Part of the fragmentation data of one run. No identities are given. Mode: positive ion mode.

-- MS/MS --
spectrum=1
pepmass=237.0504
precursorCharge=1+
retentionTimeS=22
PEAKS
• 79.049 → 11.7;
• 104.988 → 4.0;
• 105.994 → 37.1;
• 135.003 → 19.3;
• 137.018 → 100.0;
• 138.021 → 19.9;
• 139.063 → 17.3;
• 152.072 → 40.7;
• 163.013 → 49.7;
• 219.103 → 19.5

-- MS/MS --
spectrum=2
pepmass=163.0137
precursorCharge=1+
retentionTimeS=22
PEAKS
• 79.054 → 24.6;
• 80.023 → 12.7;
• 93.067 → 5.2;
• 121.076 → 28.7;
• 122.043 → 16.7;
• 135.913 → 34.5;
• 138.054 → 6.3;
• 138.097 → 14.0;
• 148.036 → 14.6;
• 163.012 → 100.0

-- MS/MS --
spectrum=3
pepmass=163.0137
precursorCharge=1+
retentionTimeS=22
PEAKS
• 60.082 → 28.1;
• 94.038 → 23.4;
• 94.060 → 23.2;
• 107.026 → 28.7;
• 120.044 → 31.0;
• 121.052 → 21.5;
• 124.052 → 88.0;
• 148.036 → 27.3;
• 149.045 → 100.0;
• 151.047 → 16.9

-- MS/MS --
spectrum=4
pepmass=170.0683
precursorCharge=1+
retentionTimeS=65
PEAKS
• 54.992 → 18.2;
• 56.993 → 16.1;
• 58.036 → 12.2;
• 68.021 → 100.0;
• 69.024 → 17.9;
• 86.029 → 40.7;
• 98.014 → 16.4;
• 101.004 → 16.5;
• 116.021 → 25.0;
• 142.022 → 15.2

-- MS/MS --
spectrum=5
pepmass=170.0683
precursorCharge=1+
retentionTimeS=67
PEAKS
• 58.015 → 23.7;
• 68.020 → 13.4;
• 69.029 → 50.7;
• 80.021 → 12.6;
• 86.030 → 100.0;
• 97.007 → 9.8;
• 113.001 → 18.8;
• 152.027 → 10.7;
• 153.004 → 10.5;
• 153.028 → 23.2

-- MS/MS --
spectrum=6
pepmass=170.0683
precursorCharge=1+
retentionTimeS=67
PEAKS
• 68.021 → 40.1;
• 69.028 → 54.4;
• 70.031 → 19.8;
• 80.015 → 19.2;
• 86.030 → 100.0;
• 98.015 → 27.9;
• 123.019 → 17.4;
• 125.039 → 18.5;
• 126.008 → 37.7;
• 126.039 → 19.6

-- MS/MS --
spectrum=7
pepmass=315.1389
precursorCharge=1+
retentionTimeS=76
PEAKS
• 127.035 → 5.3;
• 155.066 → 5.1;
• 183.061 → 9.3;
• 184.065 → 2.2;
• 211.092 → 30.6;
• 212.092 → 5.4;
• 259.961 → 2.0;
• 269.090 → 2.7;
• 271.112 → 3.9;
• 315.140 → 100.0

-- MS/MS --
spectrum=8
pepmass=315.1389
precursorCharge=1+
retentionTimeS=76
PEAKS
• 69.071 → 100.0;
• 85.064 → 45.4;
• 91.053 → 84.7;
• 107.084 → 46.0;
• 115.050 → 42.8;
• 120.079 → 48.7;
• 130.067 → 44.6;
• 168.054 → 44.1;
• 176.060 → 38.4;
• 272.116 → 45.9

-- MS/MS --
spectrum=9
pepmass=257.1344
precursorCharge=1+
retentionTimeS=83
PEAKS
• 99.042 → 10.0;
• 101.058 → 15.6;
• 120.078 → 61.4;
• 121.098 → 14.6;
• 140.069 → 53.9;
• 165.087 → 15.5;
• 174.095 → 18.0;
• 183.096 → 10.6;
• 231.116 → 10.6;
• 257.136 → 100.0

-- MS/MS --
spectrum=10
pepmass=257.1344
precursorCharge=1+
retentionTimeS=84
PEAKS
• 55.014 → 34.4;
• 68.047 → 47.1;
• 84.044 → 36.0;
• 93.072 → 31.5;
• 96.075 → 40.4;
• 120.075 → 100.0;
• 126.062 → 44.9;
• 127.056 → 37.5;
• 132.074 → 35.0;
• 142.061 → 46.8

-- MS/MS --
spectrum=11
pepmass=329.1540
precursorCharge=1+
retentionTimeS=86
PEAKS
• 70.061 → 2.6;
• 127.036 → 1.2;
• 140.063 → 1.3;
• 183.059 → 2.3;
• 238.000 → 1.0;
• 263.104 → 1.1;
• 285.064 → 1.3;
• 296.139 → 1.2;
• 313.959 → 1.4;
• 329.155 → 100.0

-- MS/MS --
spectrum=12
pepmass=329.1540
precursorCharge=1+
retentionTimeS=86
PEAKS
• 62.981 → 100.0;
• 72.080 → 25.4;
• 85.026 → 43.8;
• 86.094 → 28.0;
• 134.061 → 26.1;
• 147.985 → 28.1;
• 149.034 → 45.7;
• 193.087 → 24.3;
• 215.022 → 32.1;
• 239.992 → 26.9

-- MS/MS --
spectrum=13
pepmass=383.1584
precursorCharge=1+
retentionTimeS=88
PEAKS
• 69.067 → 10.8;
• 70.062 → 14.9;
• 87.098 → 20.1;
• 155.122 → 14.4;
• 158.056 → 18.2;
• 226.046 → 16.0;
• 324.146 → 15.4;
• 329.945 → 9.5;
• 356.089 → 9.2;
• 383.153 → 100.0

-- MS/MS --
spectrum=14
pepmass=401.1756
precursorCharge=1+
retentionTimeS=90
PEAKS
• 154.059 → 8.7;
• 211.175 → 12.3;
• 235.091 → 4.7;
• 241.098 → 5.9;
• 253.146 → 8.3;
• 267.146 → 2.9;
• 291.073 → 1.9;
• 360.178 → 1.6;
• 369.132 → 9.8;
• 401.174 → 100.0

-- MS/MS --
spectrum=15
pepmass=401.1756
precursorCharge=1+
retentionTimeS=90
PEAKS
• 183.069 → 19.7;
• 186.191 → 25.4;
• 213.068 → 18.4;
• 239.111 → 23.6;
• 243.106 → 16.7;
• 286.120 → 17.7;
• 297.124 → 20.7;
• 327.181 → 16.4;
• 386.178 → 19.1;
• 401.177 → 100.0

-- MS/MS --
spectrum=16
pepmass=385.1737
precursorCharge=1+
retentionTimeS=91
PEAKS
• 197.077 → 11.6;
• 211.089 → 7.0;
• 213.075 → 6.8;
• 214.967 → 5.6;
• 281.094 → 9.7;
• 299.109 → 22.6;
• 300.114 → 5.6;
• 344.167 → 5.2;
• 367.159 → 4.9;
• 385.173 → 100.0

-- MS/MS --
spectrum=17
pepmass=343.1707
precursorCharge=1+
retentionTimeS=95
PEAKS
• 117.011 → 1.0;
• 127.028 → 1.5;
• 183.058 → 16.8;
• 183.097 → 0.9;
• 185.032 → 2.8;
• 239.119 → 7.6;
• 240.117 → 1.8;
• 269.132 → 0.8;
• 279.129 → 1.6;
• 343.172 → 100.0

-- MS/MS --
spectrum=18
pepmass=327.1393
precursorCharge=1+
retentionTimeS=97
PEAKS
• 109.026 → 17.8;
• 153.070 → 8.2;
• 155.073 → 14.7;
• 195.062 → 48.5;
• 207.090 → 13.0;
• 213.079 → 22.4;
• 223.089 → 18.2;
• 241.104 → 100.0;
• 310.075 → 9.4;
• 327.139 → 94.4

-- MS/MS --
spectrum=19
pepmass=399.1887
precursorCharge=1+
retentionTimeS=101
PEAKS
• 70.062 → 52.8;
• 81.068 → 99.5;
• 86.096 → 100.0;
• 97.020 → 82.9;
• 107.048 → 64.6;
• 110.056 → 52.8;
• 112.076 → 49.6;
• 136.036 → 87.4;
• 165.049 → 76.6;
• 233.102 → 48.3

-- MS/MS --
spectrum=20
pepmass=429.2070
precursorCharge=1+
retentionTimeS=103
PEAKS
• 90.062 → 5.1;
• 112.990 → 3.3;
• 135.079 → 3.7;
• 199.067 → 3.4;
• 241.102 → 6.0;
• 242.110 → 5.0;
• 245.041 → 3.6;
• 269.134 → 14.1;
• 297.129 → 20.4;
• 429.207 → 100.0

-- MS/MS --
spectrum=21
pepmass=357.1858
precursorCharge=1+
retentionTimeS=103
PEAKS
• 131.064 → 8.7;
• 171.029 → 7.8;
• 183.096 → 14.1;
• 197.086 → 17.5;
• 198.081 → 13.6;
• 239.047 → 11.2;
• 239.123 → 7.0;
• 253.136 → 8.7;
• 341.248 → 5.4;
• 357.186 → 100.0

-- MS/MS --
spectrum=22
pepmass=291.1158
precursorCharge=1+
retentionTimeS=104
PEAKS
• 62.981 → 47.3;
• 104.991 → 10.5;
• 109.023 → 4.1;
• 131.005 → 4.6;
• 149.017 → 3.5;
• 205.081 → 100.0;
• 206.082 → 13.6;
• 207.081 → 3.1

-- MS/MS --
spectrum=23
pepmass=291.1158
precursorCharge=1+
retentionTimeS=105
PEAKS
• 62.983 → 5.9;
• 69.070 → 13.2;
• 177.040 → 4.2;
• 205.079 → 100.0;
• 206.083 → 19.0;
• 225.028 → 6.7;
• 266.158 → 3.8;
• 291.113 → 62.6

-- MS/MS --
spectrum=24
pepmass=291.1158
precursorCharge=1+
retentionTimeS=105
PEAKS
• 62.982 → 49.5;
• 79.051 → 10.2;
• 104.991 → 11.2;
• 162.050 → 10.1;
• 205.077 → 100.0;
• 206.081 → 15.8;
• 247.179 → 13.9;
• 269.957 → 9.2;
• 274.181 → 28.3;
• 275.176 → 8.7

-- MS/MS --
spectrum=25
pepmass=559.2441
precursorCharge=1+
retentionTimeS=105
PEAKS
• 227.071 → 5.6;
• 242.279 → 6.7;
• 291.105 → 7.7;
• 313.137 → 11.9;
• 430.237 → 4.7;
• 487.282 → 3.4;
• 541.251 → 5.3;
• 559.237 → 100.0

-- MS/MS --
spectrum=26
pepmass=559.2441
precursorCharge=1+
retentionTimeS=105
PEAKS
• 152.071 → 42.5;
• 154.082 → 41.8;
• 203.070 → 55.0;
• 205.083 → 98.2;
• 291.120 → 89.9;
• 293.020 → 32.6;
• 308.093 → 22.6;
• 309.097 → 54.0;
• 377.053 → 26.9;
• 559.241 → 100.0

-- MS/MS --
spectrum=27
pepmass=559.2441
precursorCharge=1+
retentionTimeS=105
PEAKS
• 62.983 → 11.9;
• 116.071 → 20.2;
• 140.064 → 38.5;
• 187.078 → 10.7;
• 205.078 → 100.0;
• 255.140 → 18.5;
• 273.107 → 18.5;
• 313.135 → 17.3;
• 333.093 → 11.7;
• 334.163 → 22.8

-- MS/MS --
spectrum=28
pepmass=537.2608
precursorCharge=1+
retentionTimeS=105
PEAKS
• 153.050 → 40.4;
• 205.075 → 33.9;
• 225.130 → 89.2;
• 279.164 → 69.3;
• 291.122 → 100.0;
• 341.163 → 27.6;
• 372.149 → 73.9;
• 481.272 → 65.3;
• 519.261 → 26.1;
• 537.257 → 48.2

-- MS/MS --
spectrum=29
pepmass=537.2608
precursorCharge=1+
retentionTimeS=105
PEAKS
• 205.085 → 100.0;
• 206.085 → 77.5;
• 234.938 → 39.9;
• 255.031 → 66.4;
• 279.164 → 29.4;
• 291.112 → 45.9;
• 297.127 → 50.2;
• 397.997 → 34.9;
• 424.197 → 42.8;
• 436.130 → 48.3

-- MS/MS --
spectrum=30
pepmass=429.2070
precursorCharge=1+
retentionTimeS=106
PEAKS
• 119.081 → 4.4;
• 136.088 → 2.7;
• 256.215 → 2.5;
• 284.214 → 15.6;
• 345.141 → 5.1;
• 373.068 → 3.5;
• 411.229 → 2.6;
• 413.218 → 5.2;
• 414.184 → 3.0;
• 429.208 → 100.0

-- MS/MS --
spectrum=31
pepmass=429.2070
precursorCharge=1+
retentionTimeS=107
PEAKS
• 86.096 → 32.3;
• 119.084 → 8.6;
• 229.160 → 7.8;
• 256.228 → 7.9;
• 265.171 → 10.4;
• 269.103 → 17.5;
• 269.129 → 19.0;
• 270.094 → 8.3;
• 325.151 → 10.4;
• 429.206 → 100.0

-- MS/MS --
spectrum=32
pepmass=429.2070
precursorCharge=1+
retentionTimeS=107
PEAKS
• 60.043 → 39.0;
• 70.067 → 24.3;
• 86.094 → 100.0;
• 109.052 → 21.4;
• 110.067 → 35.6;
• 125.019 → 24.1;
• 197.147 → 30.1;
• 269.096 → 21.1;
• 269.130 → 18.3;
• 293.134 → 16.1

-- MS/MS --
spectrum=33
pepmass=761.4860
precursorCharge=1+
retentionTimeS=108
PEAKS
• 118.082 → 0.6;
• 189.842 → 0.7;
• 245.124 → 1.1;
• 291.108 → 0.7;
• 305.207 → 0.6;
• 558.781 → 0.5;
• 761.489 → 100.0

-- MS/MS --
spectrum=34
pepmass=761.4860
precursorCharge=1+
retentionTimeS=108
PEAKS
• 192.065 → 0.6;
• 219.104 → 0.6;
• 345.151 → 0.9;
• 362.229 → 1.0;
• 394.236 → 0.9;
• 502.572 → 0.6;
• 520.344 → 0.7;
• 675.382 → 0.6;
• 761.490 → 100.0

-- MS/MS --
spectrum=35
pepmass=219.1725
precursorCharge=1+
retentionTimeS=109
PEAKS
• 87.039 → 4.0;
• 109.056 → 6.0;
• 129.064 → 3.7;
• 147.109 → 5.0;
• 161.091 → 11.1;
• 165.085 → 5.9;
• 179.135 → 6.7;
• 193.149 → 5.7;
• 195.125 → 9.3;
• 219.170 → 100.0

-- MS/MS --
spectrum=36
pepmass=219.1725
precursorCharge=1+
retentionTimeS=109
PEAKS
• 55.050 → 46.9;
• 57.065 → 53.8;
• 84.085 → 36.5;
• 86.091 → 56.9;
• 107.082 → 43.0;
• 121.099 → 28.9;
• 161.125 → 100.0;
• 174.102 → 43.0;
• 203.140 → 40.6;
• 204.138 → 42.1

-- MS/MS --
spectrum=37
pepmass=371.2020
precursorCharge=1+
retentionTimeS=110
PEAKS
• 183.094 → 30.5;
• 211.086 → 100.0;
• 212.085 → 17.6;
• 213.082 → 8.2;
• 239.115 → 11.4;
• 240.116 → 15.2;
• 271.098 → 4.6;
• 297.146 → 3.4;
• 354.218 → 3.7

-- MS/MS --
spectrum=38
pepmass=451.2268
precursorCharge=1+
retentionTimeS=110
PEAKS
• 121.053 → 1.3;
• 133.073 → 4.2;
• 183.058 → 1.3;
• 207.082 → 1.2;
• 299.175 → 1.5;
• 377.148 → 2.1;
• 395.154 → 5.3;
• 396.157 → 2.0;
• 437.234 → 2.5;
• 451.221 → 100.0

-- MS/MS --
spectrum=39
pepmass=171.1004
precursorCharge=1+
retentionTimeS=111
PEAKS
• 55.011 → 49.4;
• 56.016 → 7.1;
• 57.027 → 34.1;
• 69.063 → 30.1;
• 70.068 → 5.7;
• 73.021 → 42.7;
• 97.057 → 100.0;
• 98.062 → 10.5;
• 115.069 → 29.8;
• 144.951 → 9.4

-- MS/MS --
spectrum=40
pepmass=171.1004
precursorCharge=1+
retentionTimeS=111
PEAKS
• 55.012 → 100.0;
• 57.027 → 48.4;
• 69.063 → 25.5;
• 70.064 → 7.4;
• 73.020 → 44.0;
• 97.056 → 10.2;
• 108.976 → 13.5;
• 115.069 → 7.6;
• 144.951 → 19.1;
• 146.954 → 8.9

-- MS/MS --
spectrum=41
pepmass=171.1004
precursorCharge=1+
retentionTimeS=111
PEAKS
• 55.011 → 100.0;
• 55.047 → 6.4;
• 56.014 → 10.6;
• 57.026 → 13.7;
• 58.034 → 6.9;
• 69.061 → 7.1;
• 74.007 → 41.8;
• 75.014 → 10.0;
• 108.977 → 53.9;
• 110.969 → 9.1

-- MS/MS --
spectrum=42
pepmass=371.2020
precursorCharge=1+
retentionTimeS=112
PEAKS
• 115.039 → 4.1;
• 156.129 → 6.7;
• 183.059 → 8.2;
• 211.092 → 11.9;
• 212.093 → 5.3;
• 247.177 → 5.4;
• 257.076 → 2.9;
• 266.074 → 8.2;
• 268.159 → 3.0;
• 371.204 → 100.0

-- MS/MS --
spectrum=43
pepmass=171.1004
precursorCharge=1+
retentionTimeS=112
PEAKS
• 61.009 → 4.0;
• 74.014 → 4.4;
• 108.983 → 21.9;
• 109.984 → 3.9;
• 110.981 → 6.0;
• 126.994 → 7.5;
• 144.960 → 100.0;
• 146.957 → 29.4

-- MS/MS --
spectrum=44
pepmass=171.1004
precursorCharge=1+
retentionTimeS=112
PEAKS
• 55.017 → 5.1;
• 74.015 → 77.7;
• 75.019 → 19.9;
• 83.977 → 3.9;
• 108.983 → 100.0;
• 109.991 → 8.3;
• 110.979 → 15.3;
• 144.958 → 8.5;
• 145.959 → 3.7

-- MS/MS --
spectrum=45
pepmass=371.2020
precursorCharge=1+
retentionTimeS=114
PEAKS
• 184.098 → 1.5;
• 211.090 → 2.9;
• 272.177 → 3.9;
• 283.276 → 7.4;
• 313.224 → 4.1;
• 319.246 → 6.4;
• 355.152 → 1.9;
• 355.256 → 7.7;
• 355.275 → 2.7;
• 371.202 → 100.0

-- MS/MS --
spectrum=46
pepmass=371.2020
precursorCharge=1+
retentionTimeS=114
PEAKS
• 56.963 → 10.5;
• 74.059 → 28.5;
• 133.104 → 10.4;
• 143.083 → 6.8;
• 157.054 → 15.8;
• 183.062 → 10.7;
• 185.130 → 9.3;
• 212.103 → 51.8;
• 355.273 → 10.6;
• 371.200 → 100.0

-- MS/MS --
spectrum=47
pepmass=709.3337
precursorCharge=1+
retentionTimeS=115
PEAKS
• 338.082 → 4.2;
• 355.183 → 3.5;
• 377.155 → 100.0;
• 378.157 → 27.8;
• 380.158 → 5.4;
• 453.836 → 5.2;
• 653.556 → 6.0;
• 709.342 → 55.4

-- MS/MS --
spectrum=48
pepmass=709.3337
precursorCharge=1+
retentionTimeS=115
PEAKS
• 123.113 → 12.9;
• 149.017 → 8.0;
• 205.080 → 100.0;
• 206.081 → 12.8;
• 218.048 → 8.3;
• 291.114 → 66.0;
• 293.126 → 8.9;
• 305.139 → 10.5;
• 327.240 → 15.3;
• 377.155 → 31.0

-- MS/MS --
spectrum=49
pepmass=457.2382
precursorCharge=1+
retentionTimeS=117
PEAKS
• 55.054 → 12.3;
• 97.062 → 12.1;
• 127.035 → 16.4;
• 145.097 → 12.8;
• 211.092 → 100.0;
• 241.101 → 17.3;
• 269.133 → 41.0;
• 270.144 → 22.0;
• 297.125 → 21.7;
• 353.184 → 21.4

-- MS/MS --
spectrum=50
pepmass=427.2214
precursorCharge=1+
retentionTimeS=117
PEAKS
• 86.094 → 3.7;
• 119.091 → 9.4;
• 129.048 → 5.2;
• 219.071 → 5.0;
• 279.119 → 14.3;
• 289.065 → 2.9;
• 295.115 → 2.9;
• 331.109 → 4.4;
• 420.152 → 2.6;
• 427.223 → 100.0

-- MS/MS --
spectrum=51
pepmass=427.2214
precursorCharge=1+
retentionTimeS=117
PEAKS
• 119.084 → 26.7;
• 133.062 → 19.8;
• 133.105 → 4.5;
• 234.035 → 8.8;
• 300.124 → 5.4;
• 325.159 → 7.2;
• 380.218 → 6.9;
• 410.207 → 4.8;
• 412.047 → 5.3;
• 427.224 → 100.0

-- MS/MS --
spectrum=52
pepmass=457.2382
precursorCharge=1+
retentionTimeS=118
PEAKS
• 183.056 → 1.4;
• 211.094 → 4.4;
• 269.127 → 1.5;
• 271.137 → 2.9;
• 297.128 → 12.6;
• 297.160 → 5.1;
• 298.142 → 3.5;
• 298.165 → 2.5;
• 325.158 → 2.0;
• 457.241 → 100.0

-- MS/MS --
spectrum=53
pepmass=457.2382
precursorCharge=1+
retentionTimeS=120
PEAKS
• 125.084 → 1.0;
• 183.050 → 4.2;
• 269.086 → 2.9;
• 285.725 → 0.8;
• 298.129 → 3.3;
• 327.155 → 1.4;
• 328.195 → 1.1;
• 373.177 → 1.1;
• 377.336 → 4.5;
• 457.232 → 100.0

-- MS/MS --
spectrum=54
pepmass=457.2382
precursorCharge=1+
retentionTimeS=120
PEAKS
• 115.065 → 6.4;
• 284.240 → 4.9;
• 297.118 → 4.9;
• 297.155 → 11.5;
• 298.160 → 4.9;
• 353.177 → 3.8;
• 354.186 → 4.4;
• 377.323 → 6.3;
• 405.323 → 5.0;
• 457.233 → 100.0

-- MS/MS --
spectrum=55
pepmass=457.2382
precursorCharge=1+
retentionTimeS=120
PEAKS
• 57.062 → 19.9;
• 70.055 → 27.1;
• 81.061 → 12.8;
• 84.039 → 18.5;
• 93.063 → 100.0;
• 110.050 → 23.1;
• 167.102 → 14.0;
• 191.098 → 18.2;
• 270.108 → 14.9;
• 273.105 → 29.8

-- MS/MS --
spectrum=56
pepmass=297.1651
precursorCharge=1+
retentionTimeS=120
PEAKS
• 81.024 → 19.5;
• 97.055 → 66.9;
• 103.029 → 27.0;
• 133.054 → 100.0;
• 183.086 → 47.0;
• 243.157 → 17.6;
• 251.056 → 19.5;
• 257.083 → 22.9;
• 264.052 → 27.0;
• 281.170 → 19.5

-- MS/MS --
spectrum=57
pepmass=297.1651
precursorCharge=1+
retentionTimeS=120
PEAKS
• 57.065 → 47.9;
• 69.024 → 34.1;
• 78.025 → 73.1;
• 83.041 → 39.2;
• 84.077 → 32.3;
• 96.082 → 36.5;
• 105.058 → 25.7;
• 133.058 → 100.0;
• 137.035 → 42.6;
• 184.072 → 23.2

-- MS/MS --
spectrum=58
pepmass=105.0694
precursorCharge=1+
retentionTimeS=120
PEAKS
• 53.031 → 3.7;
• 77.030 → 100.0;
• 79.047 → 53.0;
• 80.040 → 6.9;
• 80.053 → 13.8;
• 87.036 → 18.8;
• 91.044 → 29.7;
• 101.906 → 4.6;
• 103.045 → 45.4

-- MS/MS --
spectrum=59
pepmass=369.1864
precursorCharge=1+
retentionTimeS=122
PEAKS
• 109.025 → 8.1;
• 115.083 → 15.3;
• 195.056 → 10.0;
• 209.071 → 7.3;
• 211.091 → 10.9;
• 250.154 → 6.0;
• 256.125 → 11.8;
• 279.227 → 8.9;
• 283.151 → 25.7;
• 369.186 → 100.0

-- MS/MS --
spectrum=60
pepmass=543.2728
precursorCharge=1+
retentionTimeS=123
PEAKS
• 223.092 → 1.7;
• 269.132 → 2.0;
• 297.128 → 5.3;
• 383.171 → 2.9;
• 383.211 → 2.0;
• 385.216 → 1.8;
• 425.105 → 1.8;
• 439.243 → 2.3;
• 443.190 → 1.6;
• 543.277 → 100.0

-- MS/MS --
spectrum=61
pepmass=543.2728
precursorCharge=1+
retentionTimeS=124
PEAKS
• 183.061 → 26.3;
• 195.060 → 22.7;
• 211.091 → 16.1;
• 223.088 → 16.2;
• 269.134 → 30.2;
• 297.131 → 100.0;
• 298.131 → 20.2;
• 325.154 → 17.7;
• 355.172 → 30.8;
• 383.162 → 30.0

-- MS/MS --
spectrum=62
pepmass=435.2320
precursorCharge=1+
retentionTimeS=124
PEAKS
• 73.063 → 9.6;
• 128.997 → 11.0;
• 137.056 → 11.5;
• 157.054 → 13.5;
• 157.088 → 8.4;
• 189.106 → 9.4;
• 202.178 → 9.9;
• 205.079 → 14.9;
• 317.159 → 10.6;
• 435.234 → 100.0

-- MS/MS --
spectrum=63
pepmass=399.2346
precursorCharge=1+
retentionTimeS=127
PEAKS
• 155.066 → 5.8;
• 183.094 → 2.6;
• 211.091 → 1.3;
• 239.126 → 8.8;
• 267.152 → 24.2;
• 268.152 → 2.7;
• 383.330 → 1.7;
• 399.238 → 100.0

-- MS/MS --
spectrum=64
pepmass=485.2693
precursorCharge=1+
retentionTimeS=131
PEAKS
• 269.134 → 1.6;
• 297.167 → 2.1;
• 325.161 → 10.4;
• 325.195 → 3.9;
• 326.161 → 3.1;
• 326.197 → 1.7;
• 353.188 → 1.6;
• 381.219 → 1.5;
• 445.249 → 1.4;
• 485.273 → 100.0

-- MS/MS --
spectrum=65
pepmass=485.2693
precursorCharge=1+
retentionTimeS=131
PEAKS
• 120.968 → 37.8;
• 126.102 → 32.7;
• 183.060 → 59.0;
• 197.109 → 39.8;
• 211.093 → 87.6;
• 239.123 → 53.1;
• 298.155 → 32.2;
• 325.162 → 80.5;
• 326.170 → 100.0;
• 326.192 → 33.9

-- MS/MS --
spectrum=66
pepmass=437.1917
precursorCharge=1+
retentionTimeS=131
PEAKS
• 61.956 → 6.6;
• 87.046 → 19.9;
• 140.007 → 10.2;
• 231.091 → 12.9;
• 303.131 → 9.7;
• 437.186 → 100.0

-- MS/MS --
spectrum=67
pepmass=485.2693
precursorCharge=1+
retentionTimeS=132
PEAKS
• 183.058 → 6.9;
• 183.095 → 4.3;
• 222.118 → 3.9;
• 269.135 → 3.5;
• 325.166 → 8.5;
• 325.198 → 8.4;
• 326.160 → 4.2;
• 354.191 → 4.2;
• 445.225 → 8.7;
• 485.272 → 100.0

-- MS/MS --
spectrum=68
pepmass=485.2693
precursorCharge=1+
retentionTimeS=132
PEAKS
• 91.052 → 42.2;
• 97.102 → 27.1;
• 120.969 → 83.6;
• 174.131 → 39.6;
• 183.059 → 100.0;
• 183.100 → 31.6;
• 325.155 → 37.2;
• 325.203 → 42.3;
• 325.272 → 38.8;
• 485.263 → 35.6

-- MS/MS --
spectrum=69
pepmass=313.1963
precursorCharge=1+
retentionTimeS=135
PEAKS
• 85.025 → 2.8;
• 86.100 → 1.3;
• 143.108 → 2.4;
• 146.115 → 1.3;
• 153.124 → 2.6;
• 242.115 → 2.2;
• 256.237 → 0.7;
• 296.254 → 0.8;
• 298.237 → 1.0;
• 313.197 → 100.0

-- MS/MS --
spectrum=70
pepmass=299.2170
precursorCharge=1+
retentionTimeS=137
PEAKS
• 57.072 → 12.7;
• 125.095 → 26.3;
• 272.097 → 11.6;
• 299.219 → 100.0

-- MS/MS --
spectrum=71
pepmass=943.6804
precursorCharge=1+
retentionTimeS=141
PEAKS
• 593.386 → 0.9;
• 858.632 → 0.6;
• 937.936 → 1.0;
• 938.783 → 0.7;
• 943.686 → 100.0

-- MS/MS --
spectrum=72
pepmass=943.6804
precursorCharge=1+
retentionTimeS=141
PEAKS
• 762.391 → 1.5;
• 937.671 → 0.7;
• 938.053 → 0.7;
• 943.685 → 100.0

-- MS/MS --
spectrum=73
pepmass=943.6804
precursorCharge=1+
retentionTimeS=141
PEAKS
• 255.123 → 0.6;
• 332.656 → 1.8;
• 339.143 → 1.1;
• 416.155 → 1.2;
• 533.357 → 0.8;
• 723.322 → 1.6;
• 926.659 → 2.5;
• 931.688 → 3.5;
• 939.398 → 1.0;
• 943.687 → 100.0

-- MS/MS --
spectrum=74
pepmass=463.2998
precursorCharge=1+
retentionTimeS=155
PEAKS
• 91.042 → 38.3;
• 98.021 → 68.7;
• 111.026 → 100.0;
• 127.026 → 48.5;
• 155.052 → 40.0;
• 156.062 → 78.6;
• 219.161 → 31.4;
• 243.099 → 37.4;
• 337.142 → 72.0;
• 377.176 → 62.9

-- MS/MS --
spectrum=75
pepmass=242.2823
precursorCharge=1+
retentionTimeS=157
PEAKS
• 85.092 → 92.9;
• 111.106 → 100.0

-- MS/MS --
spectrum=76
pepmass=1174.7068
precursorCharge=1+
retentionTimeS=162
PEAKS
• 518.261 → 0.7;
• 623.322 → 1.3;
• 709.381 → 2.4;
• 936.333 → 2.5;
• 999.604 → 1.7;
• 1100.141 → 0.7;
• 1122.491 → 0.9;
• 1168.102 → 0.9;
• 1172.029 → 0.8;
• 1174.696 → 100.0

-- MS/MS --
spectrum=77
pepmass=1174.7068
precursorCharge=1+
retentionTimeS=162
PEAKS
• 275.033 → 2.4;
• 328.151 → 2.6;
• 426.660 → 1.1;
• 524.459 → 1.0;
• 623.414 → 1.1;
• 732.400 → 1.0;
• 1013.118 → 0.8;
• 1118.336 → 1.4;
• 1168.989 → 1.4;
• 1174.696 → 100.0

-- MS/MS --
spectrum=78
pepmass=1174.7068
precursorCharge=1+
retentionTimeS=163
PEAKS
• 313.255 → 2.0;
• 431.292 → 2.7;
• 492.257 → 1.9;
• 878.451 → 1.7;
• 961.558 → 2.3;
• 1021.733 → 1.8;
• 1061.616 → 4.0;
• 1063.825 → 3.5;
• 1156.702 → 1.6;
• 1174.694 → 100.0

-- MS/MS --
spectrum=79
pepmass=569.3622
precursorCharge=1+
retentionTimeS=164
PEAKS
• 57.069 → 8.0;
• 115.074 → 6.1;
• 257.154 → 10.4;
• 267.989 → 6.3;
• 325.191 → 17.0;
• 363.300 → 11.5;
• 371.222 → 5.4;
• 381.211 → 6.1;
• 431.344 → 6.3;
• 569.361 → 100.0

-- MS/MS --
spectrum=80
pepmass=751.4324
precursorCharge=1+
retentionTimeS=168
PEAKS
• 431.809 → 5.0;
• 542.640 → 4.1;
• 689.431 → 1.4;
• 744.519 → 4.6;
• 746.903 → 0.8;
• 751.437 → 100.0

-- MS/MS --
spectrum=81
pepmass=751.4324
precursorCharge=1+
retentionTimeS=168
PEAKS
• 57.034 → 10.3;
• 59.057 → 9.9;
• 205.987 → 6.4;
• 283.259 → 20.5;
• 298.233 → 20.9;
• 357.096 → 8.0;
• 404.758 → 5.2;
• 697.361 → 6.0;
• 737.507 → 9.1;
• 751.438 → 100.0

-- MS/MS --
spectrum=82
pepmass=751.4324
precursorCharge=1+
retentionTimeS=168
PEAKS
• 73.032 → 26.2;
• 95.046 → 12.9;
• 120.963 → 24.7;
• 133.083 → 18.3;
• 429.223 → 16.6;
• 470.171 → 13.3;
• 493.282 → 13.3;
• 611.504 → 21.8;
• 693.388 → 14.8;
• 751.438 → 100.0

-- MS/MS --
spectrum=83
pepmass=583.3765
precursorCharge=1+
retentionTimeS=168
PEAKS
• 89.056 → 13.4;
• 137.057 → 8.7;
• 219.172 → 16.9;
• 365.193 → 7.0;
• 424.350 → 7.2;
• 457.320 → 8.0;
• 567.437 → 21.1;
• 568.463 → 13.2;
• 577.407 → 6.0;
• 583.372 → 100.0

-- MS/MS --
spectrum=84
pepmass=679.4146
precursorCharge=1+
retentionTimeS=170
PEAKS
• 679.414 → 100.0;
• 679.543 → 4.3;
• 679.597 → 3.4;
• 679.764 → 2.1

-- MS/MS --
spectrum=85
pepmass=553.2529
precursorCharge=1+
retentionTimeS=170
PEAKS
• 72.095 → 0.6;
• 337.179 → 1.2;
• 355.191 → 0.9;
• 553.257 → 100.0

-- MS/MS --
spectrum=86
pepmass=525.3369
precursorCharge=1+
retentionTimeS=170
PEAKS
• 57.068 → 17.6;
• 83.051 → 28.0;
• 146.061 → 16.5;
• 163.111 → 100.0;
• 164.113 → 34.1;
• 201.120 → 16.4;
• 203.076 → 24.1;
• 205.121 → 17.9;
• 281.167 → 26.7;
• 381.221 → 40.8

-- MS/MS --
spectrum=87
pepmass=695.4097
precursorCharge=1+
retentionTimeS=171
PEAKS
• 205.218 → 0.9;
• 242.293 → 2.8;
• 280.092 → 2.5;
• 317.175 → 1.4;
• 372.422 → 0.9;
• 553.467 → 2.7;
• 621.410 → 0.9;
• 687.309 → 0.9;
• 691.397 → 1.7;
• 695.411 → 100.0

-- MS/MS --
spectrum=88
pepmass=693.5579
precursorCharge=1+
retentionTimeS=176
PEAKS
• 187.938 → 1.3;
• 267.271 → 0.7;
• 307.183 → 0.8;
• 413.247 → 0.6;
• 464.251 → 0.7;
• 590.493 → 0.5;
• 693.561 → 100.0

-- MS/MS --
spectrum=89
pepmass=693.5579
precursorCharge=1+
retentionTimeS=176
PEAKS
• 71.086 → 2.1;
• 133.083 → 1.7;
• 165.106 → 1.0;
• 177.117 → 1.0;
• 393.216 → 0.7;
• 535.324 → 1.9;
• 553.320 → 0.8;
• 609.388 → 1.1;
• 690.401 → 0.9;
• 693.565 → 100.0

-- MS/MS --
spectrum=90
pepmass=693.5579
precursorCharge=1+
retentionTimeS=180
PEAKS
• 603.470 → 1.1;
• 603.514 → 1.7;
• 691.411 → 1.6;
• 691.656 → 0.6;
• 693.564 → 100.0

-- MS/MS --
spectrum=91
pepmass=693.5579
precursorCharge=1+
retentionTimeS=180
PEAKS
• 87.046 → 1.5;
• 553.485 → 0.6;
• 605.757 → 0.7;
• 633.457 → 2.5;
• 677.471 → 2.1;
• 689.178 → 0.6;
• 690.212 → 0.8;
• 690.574 → 0.7;
• 691.047 → 1.1;
• 693.560 → 100.0

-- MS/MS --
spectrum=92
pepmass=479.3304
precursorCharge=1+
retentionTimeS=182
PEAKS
• 69.068 → 13.1;
• 91.056 → 3.6;
• 281.173 → 4.8;
• 323.226 → 2.8;
• 463.387 → 2.2;
• 479.333 → 100.0

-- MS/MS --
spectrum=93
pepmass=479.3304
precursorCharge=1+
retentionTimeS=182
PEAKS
• 95.084 → 30.5;
• 126.052 → 13.3;
• 153.127 → 18.5;
• 239.145 → 10.7;
• 275.167 → 16.3;
• 309.192 → 15.4;
• 363.263 → 12.6;
• 415.274 → 13.8;
• 463.398 → 17.5;
• 479.334 → 100.0

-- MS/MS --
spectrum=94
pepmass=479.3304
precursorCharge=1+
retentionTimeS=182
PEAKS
• 57.029 → 24.7;
• 57.070 → 35.7;
• 89.062 → 100.0;
• 95.082 → 13.5;
• 105.073 → 11.7;
• 197.085 → 41.6;
• 425.190 → 15.5

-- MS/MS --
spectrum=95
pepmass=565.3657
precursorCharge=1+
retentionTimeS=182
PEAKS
• 157.157 → 1.5;
• 279.152 → 1.9;
• 293.214 → 2.6;
• 333.271 → 1.3;
• 354.259 → 2.3;
• 405.293 → 5.1;
• 423.280 → 2.7;
• 433.502 → 1.3;
• 521.369 → 1.6;
• 565.370 → 100.0

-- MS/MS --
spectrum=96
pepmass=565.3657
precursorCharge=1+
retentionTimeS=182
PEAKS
• 57.032 → 6.8;
• 89.055 → 8.9;
• 123.114 → 6.0;
• 157.119 → 7.5;
• 158.971 → 8.5;
• 327.328 → 7.0;
• 337.231 → 7.3;
• 451.329 → 6.0;
• 479.326 → 11.4;
• 565.371 → 100.0

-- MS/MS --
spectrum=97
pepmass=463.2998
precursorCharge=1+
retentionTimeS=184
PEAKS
• 329.218 → 9.9;
• 407.357 → 9.5;
• 421.354 → 14.3;
• 446.338 → 19.3;
• 463.306 → 100.0

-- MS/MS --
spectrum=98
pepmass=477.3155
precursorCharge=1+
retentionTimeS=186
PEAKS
• 312.290 → 1.3;
• 443.306 → 1.4;
• 477.315 → 100.0

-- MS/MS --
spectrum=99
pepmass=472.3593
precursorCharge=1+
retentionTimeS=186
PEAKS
• 84.086 → 23.4;
• 119.086 → 22.0;
• 125.095 → 24.3;
• 143.107 → 29.1;
• 153.124 → 30.7;
• 171.141 → 28.7;
• 277.227 → 26.4;
• 313.232 → 28.2;
• 337.294 → 19.3;
• 472.363 → 100.0

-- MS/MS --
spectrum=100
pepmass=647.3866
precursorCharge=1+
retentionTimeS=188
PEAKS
• 606.495 → 1.1;
• 627.064 → 0.6;
• 647.393 → 100.0

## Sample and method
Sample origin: Antarctic bacteria
Mass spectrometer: Agilent QTOF
Study: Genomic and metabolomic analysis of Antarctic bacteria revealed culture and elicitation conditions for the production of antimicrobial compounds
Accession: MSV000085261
